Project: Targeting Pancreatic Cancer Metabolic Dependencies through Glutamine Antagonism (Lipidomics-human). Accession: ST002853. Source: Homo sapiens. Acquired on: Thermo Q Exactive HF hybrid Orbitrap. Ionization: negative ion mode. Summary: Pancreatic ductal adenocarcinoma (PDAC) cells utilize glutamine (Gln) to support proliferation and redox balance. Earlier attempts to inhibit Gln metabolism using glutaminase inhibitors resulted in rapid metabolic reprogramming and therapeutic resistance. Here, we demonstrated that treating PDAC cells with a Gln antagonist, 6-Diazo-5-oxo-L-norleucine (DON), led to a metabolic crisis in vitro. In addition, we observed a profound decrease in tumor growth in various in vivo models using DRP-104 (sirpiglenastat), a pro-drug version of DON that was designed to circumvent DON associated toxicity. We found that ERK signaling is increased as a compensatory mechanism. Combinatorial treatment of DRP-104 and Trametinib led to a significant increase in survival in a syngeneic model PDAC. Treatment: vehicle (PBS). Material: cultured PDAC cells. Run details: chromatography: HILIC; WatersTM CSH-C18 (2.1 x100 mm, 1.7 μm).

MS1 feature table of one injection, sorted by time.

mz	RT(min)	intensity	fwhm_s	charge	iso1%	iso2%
176.0564	1.31	1.8e4	42	-	-	-
135.9703	1.33	2.3e4	32	-	-	-
105.9349	1.36	5.3e4	28	-	-	-
68.0131	1.38	4.5e4	17	-	-	-
201.0778	1.38	2.1e4	25	-	-	-
106.0601	1.42	1.0e5	8	-	-	-
121.0282	1.42	2.3e4	19	-	-	-
121.4636	1.45	3.9e4	6	-	-	-
77.7397	1.45	3.0e4	6	-	-	-
77.7625	1.45	2.8e4	8	-	-	-
144.0561	1.47	4.1e4	10	-	-	-
77.7288	1.47	1.9e4	14	-	-	-
157.1224	1.49	8.2e4	26	-	-	-
114.9354	1.49	6.0e4	13	-	-	-
154.9459	1.49	5.2e4	67	-	-	-
94.9630	1.49	3.8e4	26	-	-	-
146.9652	1.49	3.8e4	10	-	-	-
143.1070	1.49	2.8e4	45	-	-	-
91.0054	1.49	2.8e4	10	-	-	-
121.0398	1.52	2.3e4	8	-	-	-
122.9663	1.56	6.6e4	51	-	-	-
150.0662	1.59	9.4e4	22	-	-	-
116.9335	1.61	3.2e4	33	-	-	-
212.0938	1.61	3.0e4	11	-	-	-
188.9387	1.63	5.1e4	18	-	-	-
156.9426	1.63	3.3e4	5	-	-	-
77.7408	1.63	2.9e4	8	-	-	-
77.7634	1.63	2.8e4	11	-	-	-
169.0974	1.68	6.3e4	61	-	-	-
107.9329	1.68	3.6e4	45	-	-	-
121.5310	1.68	1.8e4	19	-	-	-
198.9542	1.68	1.8e4	14	-	-	-
121.4638	1.70	2.9e4	10	-	-	-
121.0283	1.70	2.2e4	16	-	-	-
68.0130	1.75	5.3e4	7	-	-	-
177.0773	1.75	4.9e4	15	-	-	-
202.0724	1.75	3.1e4	22	-	-	-
121.4646	1.75	2.9e4	5	-	-	-
138.0665	1.75	2.8e4	16	-	-	-
77.7624	1.75	2.3e4	7	-	-	-
106.0601	1.77	9.2e4	12	-	-	-
117.0192	1.77	2.0e4	18	-	-	-
154.9467	1.79	6.9e4	35	-	-	-
146.9644	1.79	4.7e4	23	-	-	-
121.5109	1.79	4.2e4	8	-	-	-
77.7413	1.79	3.9e4	8	-	-	-
77.7752	1.79	3.0e4	12	-	-	-
167.0568	1.79	2.8e4	16	-	-	-
77.7294	1.79	2.7e4	7	-	-	-
204.9131	1.79	2.7e4	19	-	-	-
121.5321	1.79	2.4e4	5	-	-	-
320.8957	1.79	2.1e4	22	-	-	-
196.9349	1.79	2.1e4	38	-	-	-
191.0935	1.79	2.0e4	15	-	-	-
239.1054	1.79	1.9e4	18	-	-	-
168.0497	1.79	1.8e4	9	-	-	-
107.0242	1.81	2.7e4	30	-	-	-
135.9701	1.81	2.2e4	19	-	-	-
77.7638	1.84	1.9e4	11	-	-	-
116.0243	1.88	2.6e4	8	-	-	-
177.0774	1.90	6.1e4	14	-	-	-
107.0555	1.90	5.9e4	19	-	-	-
198.0781	1.90	4.9e4	15	-	-	-
144.0559	1.90	4.4e4	16	-	-	-
68.0131	1.90	2.7e4	9	-	-	-
160.0510	1.90	2.4e4	9	-	-	-
184.0624	1.90	2.2e4	12	-	-	-
121.4653	1.93	3.8e4	8	-	-	-
121.5091	1.93	3.7e4	5	-	-	-
187.0619	1.93	3.6e4	18	-	-	-
107.0241	1.93	2.8e4	23	-	-	-
93.0176	1.93	2.1e4	16	-	-	-
121.4866	1.93	2.0e4	16	-	-	-
485.9445	1.93	1.9e4	8	-	-	-
150.0663	1.95	9.8e4	9	-	-	-
106.0602	1.95	7.4e4	7	-	-	-
107.0151	1.95	6.1e4	22	-	-	-
94.9626	1.95	3.5e4	40	-	-	-
77.7406	1.95	2.4e4	12	-	-	-
125.8983	1.95	2.2e4	5	-	-	-
121.5094	1.97	2.7e4	7	-	-	-
77.7629	1.97	2.3e4	7	-	-	-
157.1224	1.99	6.6e4	19	-	-	-
188.9384	1.99	6.3e4	64	-	-	-
156.9422	1.99	4.9e4	34	-	-	-
107.9330	1.99	2.8e4	25	-	-	-
105.9348	2.04	9.2e4	31	-	-	-
154.9460	2.04	7.4e4	27	-	-	-
135.9697	2.04	3.9e4	47	-	-	-
125.8987	2.04	2.4e4	11	-	-	-
126.0295	2.04	1.8e4	40	-	-	-
94.9964	2.06	3.4e4	49	-	-	-
146.9651	2.09	3.0e4	35	-	-	-
107.0549	2.11	5.8e4	11	-	-	-
146.0716	2.11	3.7e4	31	-	-	-
190.0728	2.11	3.5e4	10	-	-	-
121.4651	2.13	3.1e4	8	-	-	-
107.0242	2.13	2.8e4	21	-	-	-
165.0777	2.13	2.5e4	12	-	-	-
184.0623	2.13	2.0e4	14	-	-	-
312.0100	2.13	2.0e4	26	-	-	-
169.0974	2.15	5.4e4	22	-	-	-
188.9386	2.18	4.4e4	11	-	-	-
167.0571	2.22	1.9e4	22	-	-	-
170.9963	2.24	3.5e4	11	-	-	-
201.0776	2.24	2.9e4	12	-	-	-
198.9532	2.24	2.7e4	8	-	-	-
191.0929	2.24	2.7e4	22	-	-	-
185.0826	2.24	2.5e4	16	-	-	-
116.0244	2.24	2.4e4	7	-	-	-
143.1070	2.24	2.2e4	45	-	-	-
93.0175	2.24	2.2e4	9	-	-	-
238.1266	2.24	2.0e4	16	-	-	-
91.0050	2.27	3.0e4	96	-	-	-
671.4437	2.29	2.0e4	10	2	91	-
685.4593	2.31	4.0e4	8	2	74	-
94.9630	2.31	3.1e4	16	-	-	-
699.4751	2.31	2.9e4	13	1	35	-
91.0055	2.31	2.5e4	33	-	-	-
150.0660	2.33	9.5e4	9	-	-	-
160.0510	2.33	1.8e4	12	-	-	-
698.9690	2.36	1.8e4	13	-	-	-
157.1225	2.38	6.5e4	15	-	-	-
884.5344	2.38	3.6e4	13	-	-	-
859.5317	2.38	2.7e4	12	-	-	-
771.5152	2.38	2.4e4	11	-	-	-
857.5170	2.38	1.9e4	8	-	-	-
819.5158	2.38	1.8e4	12	-	-	-
788.5412	2.41	8.9e4	25	-	-	-
748.5192	2.41	7.0e4	18	-	-	-
775.5469	2.41	5.5e4	16	-	-	-
501.3122	2.41	5.5e4	14	-	-	-
197.0824	2.41	2.1e4	7	-	-	-
223.0726	2.41	1.9e4	15	-	-	-
199.0726	2.41	1.8e4	11	-	-	-
77.7400	2.45	9.2e4	13	-	-	-
745.4993	2.45	8.0e4	18	1	60	-
121.4867	2.45	7.8e4	6	-	-	-
239.1645	2.45	7.4e4	15	-	-	-
121.4428	2.45	7.0e4	25	-	-	-
77.7732	2.45	6.6e4	11	-	-	-
121.5305	2.45	6.6e4	12	-	-	-
311.2944	2.45	6.1e4	22	-	-	-
125.8990	2.45	5.4e4	11	-	-	-
379.7515	2.45	5.3e4	22	-	-	-
455.2532	2.45	4.3e4	16	-	-	-
381.2452	2.45	4.0e4	14	-	-	-
719.4856	2.45	3.5e4	18	-	-	-
77.7176	2.45	3.5e4	25	-	-	-
121.4211	2.45	3.1e4	7	-	-	-
77.7571	2.45	2.6e4	6	-	-	-
191.1070	2.45	2.6e4	36	-	-	-
77.7744	2.47	9.9e4	11	-	-	-
121.4882	2.47	9.6e4	11	-	-	-
121.5082	2.47	9.2e4	11	-	-	-
165.0395	2.47	8.7e4	19	-	-	-
697.2882	2.47	8.7e4	11	-	-	-
786.5257	2.47	8.3e4	17	1	58	-
807.5021	2.47	6.9e4	9	-	-	-
77.7285	2.47	6.6e4	9	-	-	-
883.5312	2.47	5.6e4	20	-	-	-
889.5775	2.47	4.7e4	27	-	-	-
534.4879	2.47	4.6e4	20	-	-	-
653.2988	2.47	4.4e4	18	-	-	-
758.4952	2.47	4.2e4	29	-	-	-
365.3416	2.47	3.8e4	9	-	-	-
644.5975	2.47	3.8e4	11	-	-	-
239.1392	2.47	3.5e4	54	-	-	-
132.8664	2.47	3.5e4	18	-	-	-
215.0090	2.47	2.9e4	6	-	-	-
121.0281	2.47	2.8e4	16	-	-	-
499.3769	2.47	2.8e4	8	-	-	-
77.7520	2.47	2.8e4	27	-	-	-
121.5325	2.51	8.7e4	12	-	-	-
77.7427	2.51	8.0e4	14	-	-	-
780.5724	2.51	7.8e4	18	1	56	-
715.5083	2.51	7.7e4	27	-	-	-
732.4792	2.51	7.7e4	18	1	28	-
671.4628	2.51	7.1e4	20	1	61	-
121.5096	2.51	6.7e4	12	-	-	-
146.0709	2.51	6.5e4	20	-	-	-
110.0348	2.51	6.2e4	9	-	-	-
722.5103	2.51	5.9e4	21	1	43	-
202.0726	2.51	5.8e4	32	-	-	-
698.5556	2.51	5.7e4	21	-	-	-
646.6124	2.51	5.2e4	22	-	-	-
169.0972	2.51	5.2e4	34	-	-	-
77.7294	2.51	5.0e4	16	-	-	-
134.0458	2.51	4.8e4	20	-	-	-
789.5452	2.51	4.7e4	32	-	-	-
121.4479	2.51	4.5e4	18	-	-	-
135.0662	2.51	4.4e4	27	-	-	-
393.3726	2.51	4.1e4	17	-	-	-
378.7446	2.51	3.4e4	11	-	-	-
161.0458	2.51	3.1e4	34	-	-	-
77.7398	2.51	3.0e4	38	-	-	-
365.7363	2.51	3.0e4	18	-	-	-
121.5547	2.51	2.9e4	13	-	-	-
121.4567	2.51	2.8e4	15	-	-	-
255.0996	2.51	2.6e4	36	-	-	-
698.5107	2.51	2.6e4	12	-	-	-
77.7859	2.51	2.6e4	17	-	-	-
93.4822	2.51	2.5e4	18	-	-	-
135.0298	2.51	2.2e4	14	-	-	-
309.9723	2.51	2.0e4	9	-	-	-
77.7653	2.53	9.7e4	18	-	-	-
197.0263	2.53	9.7e4	16	-	-	-
172.0618	2.53	8.2e4	27	-	-	-
225.0886	2.53	7.5e4	27	-	-	-
165.9779	2.53	7.0e4	18	-	-	-
173.0821	2.53	5.9e4	30	-	-	-
200.0932	2.53	5.7e4	18	-	-	-
183.0075	2.53	5.3e4	18	-	-	-
486.1362	2.53	5.3e4	12	-	-	-
121.4997	2.53	5.2e4	19	-	-	-
107.0236	2.53	5.0e4	23	-	-	-
233.1539	2.53	4.9e4	30	-	-	-
699.4937	2.53	4.8e4	21	1	50	-
309.8701	2.53	4.7e4	16	-	-	-
77.7532	2.53	4.7e4	14	-	-	-
77.7870	2.53	4.6e4	18	-	-	-
239.1041	2.53	4.5e4	19	-	-	-
121.4227	2.53	4.5e4	19	-	-	-
673.4783	2.53	4.4e4	23	-	-	-
419.2556	2.53	4.2e4	23	-	-	-
225.0574	2.53	4.0e4	20	-	-	-
133.0393	2.53	4.0e4	25	-	-	-
323.7969	2.53	3.8e4	12	-	-	-
121.5061	2.53	3.7e4	18	-	-	-
121.4607	2.53	3.7e4	12	-	-	-
77.7610	2.53	3.5e4	20	-	-	-
121.5156	2.53	3.4e4	19	-	-	-
121.4732	2.53	3.3e4	14	-	-	-
93.4808	2.53	3.2e4	7	-	-	-
77.7589	2.53	3.1e4	16	-	-	-
77.7474	2.53	3.1e4	14	-	-	-
121.4852	2.53	2.9e4	14	-	-	-
750.5433	2.53	2.8e4	31	-	-	-
405.2768	2.53	2.8e4	23	-	-	-
77.7469	2.53	2.7e4	23	-	-	-
362.3423	2.53	2.5e4	17	-	-	-
77.7270	2.53	2.5e4	11	-	-	-
832.6042	2.53	2.4e4	22	-	-	-
77.7600	2.53	2.4e4	25	-	-	-
160.0616	2.53	2.4e4	12	-	-	-
407.2944	2.53	2.2e4	15	-	-	-
215.9287	2.53	2.2e4	12	-	-	-
93.0080	2.53	2.1e4	17	-	-	-
155.9869	2.53	2.0e4	12	-	-	-
198.0776	2.57	1.0e5	34	-	-	-
147.0663	2.57	1.0e5	21	-	-	-
216.0880	2.57	9.3e4	14	-	-	-
189.0772	2.57	8.1e4	21	-	-	-
309.2791	2.57	7.3e4	17	1	31	-
190.0725	2.57	7.3e4	22	-	-	-
107.0549	2.57	7.3e4	22	-	-	-
210.0775	2.57	5.5e4	26	-	-	-
121.5005	2.57	5.4e4	20	-	-	-
116.9331	2.57	5.3e4	18	-	-	-
486.1294	2.57	5.3e4	26	-	-	-
108.0380	2.57	5.2e4	19	-	-	-
214.0725	2.57	5.1e4	22	-	-	-
672.4951	2.57	5.1e4	30	-	-	-
312.4744	2.57	4.9e4	16	-	-	-
107.0155	2.57	4.8e4	39	-	-	-
112.9841	2.57	4.6e4	30	-	-	-
79.9547	2.57	4.6e4	12	-	-	-
205.1593	2.57	4.6e4	14	-	-	-
121.5220	2.57	4.3e4	20	-	-	-
156.0556	2.57	4.2e4	23	-	-	-
128.0339	2.57	4.1e4	40	-	-	-
311.3657	2.57	3.7e4	12	-	-	-
77.7376	2.57	3.5e4	21	-	-	-
77.7810	2.57	3.1e4	14	-	-	-
121.4012	2.57	3.0e4	14	-	-	-
380.2535	2.57	3.0e4	18	-	-	-
77.7986	2.57	2.8e4	12	-	-	-
121.5030	2.57	2.8e4	23	-	-	-
77.7581	2.57	2.6e4	24	-	-	-
890.5817	2.57	2.5e4	18	-	-	-
121.5555	2.57	2.5e4	20	-	-	-
394.2700	2.57	2.3e4	19	-	-	-
215.9820	2.57	2.2e4	12	-	-	-
187.0728	2.57	2.0e4	16	-	-	-
253.0890	2.57	1.9e4	12	-	-	-
688.4901	2.59	8.6e4	30	1	49	-
157.1220	2.59	8.2e4	22	-	-	-
447.1327	2.59	8.2e4	18	-	-	-
743.5402	2.59	7.6e4	36	-	-	-
77.7188	2.59	6.5e4	21	-	-	-
185.0821	2.59	5.6e4	31	-	-	-
485.7754	2.59	5.4e4	18	-	-	-
327.1624	2.59	5.3e4	14	-	-	-
203.0928	2.59	5.2e4	19	-	-	-
138.0659	2.59	5.2e4	24	-	-	-
77.7697	2.59	5.1e4	23	-	-	-
795.5546	2.59	5.0e4	20	-	-	-
804.5721	2.59	4.9e4	20	1	52	-
201.0773	2.59	4.9e4	30	-	-	-
738.4880	2.59	4.9e4	24	-	-	-
161.0823	2.59	4.7e4	32	-	-	-
341.1777	2.59	4.6e4	18	-	-	-
121.5171	2.59	4.6e4	14	-	-	-
212.0934	2.59	4.5e4	20	-	-	-
355.1668	2.59	4.4e4	17	-	-	-
252.0995	2.59	4.4e4	17	-	-	-
239.2371	2.59	4.4e4	14	-	-	-
79.9556	2.59	4.3e4	18	-	-	-
267.2319	2.59	4.3e4	16	-	-	-
289.0894	2.59	4.2e4	12	-	-	-
392.7603	2.59	4.2e4	18	-	-	-
174.0775	2.59	4.1e4	31	-	-	-
77.7447	2.59	4.1e4	21	-	-	-
121.4943	2.59	3.8e4	12	-	-	-
77.7740	2.59	3.6e4	21	-	-	-
77.7707	2.59	3.4e4	21	-	-	-
164.0821	2.59	3.4e4	12	-	-	-
121.4922	2.59	3.3e4	19	-	-	-
77.7438	2.59	3.3e4	23	-	-	-
77.7668	2.59	3.2e4	20	-	-	-
338.1871	2.59	3.2e4	23	-	-	-
279.3164	2.59	3.0e4	14	-	-	-
121.5775	2.59	3.0e4	16	-	-	-
135.0551	2.59	2.9e4	30	-	-	-
638.4795	2.59	2.9e4	9	-	-	-
227.1042	2.59	2.8e4	16	-	-	-
86.9633	2.59	2.4e4	16	-	-	-
697.4784	2.59	2.3e4	20	-	-	-
114.9350	2.62	9.6e4	70	-	-	-
293.2114	2.62	8.7e4	14	-	-	-
752.5401	2.62	8.5e4	23	-	-	-
767.5227	2.62	8.2e4	19	1	28	-
700.5262	2.62	7.7e4	32	1	58	-
177.0769	2.62	7.1e4	32	-	-	-
205.1586	2.62	6.9e4	25	-	-	-
717.5243	2.62	6.7e4	34	1	40	-
645.4481	2.62	6.4e4	25	-	-	-
269.2114	2.62	6.2e4	16	-	-	-
77.7199	2.62	6.1e4	12	-	-	-
281.1614	2.62	5.5e4	14	-	-	-
310.1555	2.62	5.0e4	16	-	-	-
293.1907	2.62	4.9e4	12	-	-	-
146.0347	2.62	4.9e4	23	-	-	-
77.7878	2.62	4.6e4	12	-	-	-
364.3575	2.62	3.9e4	25	-	-	-
165.0768	2.62	3.9e4	25	-	-	-
121.5234	2.62	3.7e4	20	-	-	-
686.4742	2.62	3.5e4	28	-	-	-
121.4236	2.62	3.1e4	22	-	-	-
146.0539	2.62	3.0e4	16	-	-	-
250.1439	2.62	3.0e4	11	-	-	-
182.0462	2.62	2.4e4	19	-	-	-
312.2980	2.62	2.1e4	17	-	-	-
77.7309	2.65	9.2e4	14	-	-	-
248.0792	2.65	8.7e4	16	-	-	-
315.2896	2.65	8.0e4	17	-	-	-
271.2276	2.65	6.9e4	16	-	-	-
85.0282	2.65	5.7e4	22	-	-	-
449.1482	2.65	5.4e4	19	-	-	-
211.0730	2.65	5.4e4	26	-	-	-
822.5753	2.65	4.9e4	28	-	-	-
298.1808	2.65	4.4e4	17	-	-	-
121.5142	2.65	4.1e4	21	-	-	-
299.2584	2.65	4.0e4	19	-	-	-
184.0617	2.65	3.7e4	24	-	-	-
130.0859	2.65	3.5e4	24	-	-	-
77.7075	2.65	2.7e4	20	-	-	-
726.5403	2.65	2.7e4	34	-	-	-
296.2592	2.65	2.6e4	16	-	-	-
188.0931	2.65	2.3e4	37	-	-	-
127.0386	2.65	2.1e4	12	-	-	-
77.7408	2.68	8.9e4	23	-	-	-
485.9471	2.68	8.5e4	25	-	-	-
144.0553	2.68	8.5e4	23	-	-	-
354.3364	2.68	7.9e4	20	-	-	-
225.1851	2.68	7.5e4	16	-	-	-
124.0502	2.68	7.0e4	27	-	-	-
187.0618	2.68	6.5e4	12	-	-	-
89.0131	2.68	6.5e4	14	-	-	-
162.0664	2.68	6.1e4	32	-	-	-
324.2904	2.68	5.8e4	24	-	-	-
183.0667	2.68	5.6e4	16	-	-	-
160.0507	2.68	5.4e4	19	-	-	-
237.0886	2.68	5.3e4	28	-	-	-
204.0881	2.68	4.9e4	23	-	-	-
119.0601	2.68	4.4e4	34	-	-	-
243.0992	2.68	4.3e4	24	-	-	-
191.0931	2.68	4.3e4	31	-	-	-
188.0571	2.68	4.2e4	25	-	-	-
228.0881	2.68	4.2e4	30	-	-	-
229.0836	2.68	3.9e4	27	-	-	-
158.0711	2.68	3.6e4	16	-	-	-
213.1849	2.68	3.5e4	11	-	-	-
283.1700	2.68	3.4e4	10	-	-	-
230.1040	2.68	3.3e4	22	-	-	-
264.0999	2.68	3.2e4	15	-	-	-
91.0364	2.68	3.1e4	50	-	-	-
263.0740	2.68	2.1e4	9	-	-	-
115.0387	2.68	2.1e4	19	-	-	-
616.4697	2.68	2.0e4	17	-	-	-
